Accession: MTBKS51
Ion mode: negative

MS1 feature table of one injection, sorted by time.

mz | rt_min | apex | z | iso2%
134.989 | 12.03 | 1.1e1 | - | -
405.261 | 12.04 | 2.6e1 | - | -
136.882 | 12.04 | 2.2e1 | - | -
134.984 | 12.05 | 1.0e1 | - | -
134.894 | 12.06 | 2.4e1 | - | -
125.869 | 12.07 | 2.5e1 | - | -
114.930 | 12.07 | 1.3e1 | - | -
103.928 | 12.07 | 6.2e0 | - | -
143.865 | 12.08 | 8.1e0 | - | -
123.901 | 12.08 | 6.1e0 | - | -
125.874 | 12.08 | 2.6e1 | - | -
265.141 | 12.08 | 1.0e1 | - | -
197.804 | 12.09 | 2.8e1 | - | -
117.925 | 12.10 | 2.3e1 | - | -
174.832 | 12.11 | 1.3e1 | - | -
178.983 | 12.11 | 6.8e0 | - | -
118.990 | 12.11 | 6.1e0 | - | -
170.834 | 12.12 | 2.6e1 | - | -
195.807 | 12.12 | 1.9e1 | - | -
311.167 | 12.12 | 1.8e1 | - | -
141.866 | 12.12 | 1.0e1 | - | -
118.928 | 12.12 | 8.1e0 | - | -
122.899 | 12.12 | 5.1e0 | - | -
742.437 | 12.13 | 5.1e0 | - | -
160.839 | 12.13 | 3.1e1 | - | -
485.278 | 12.14 | 1.8e1 | - | -
143.985 | 12.14 | 5.1e0 | - | -
172.825 | 12.15 | 2.0e1 | - | -
134.982 | 12.15 | 9.1e0 | - | -
325.169 | 12.16 | 8.1e0 | - | -
168.836 | 12.18 | 2.1e1 | - | -
114.935 | 12.18 | 1.4e1 | - | -
293.184 | 12.18 | 9.1e0 | - | -
309.158 | 12.18 | 5.1e0 | - | -
741.462 | 12.19 | 1.8e1 | - | -
143.857 | 12.19 | 5.1e0 | - | -
160.842 | 12.19 | 2.6e1 | - | -
485.269 | 12.19 | 1.6e1 | - | -
815.488 | 12.19 | 7.9e0 | - | -
113.923 | 12.19 | 6.1e0 | - | -
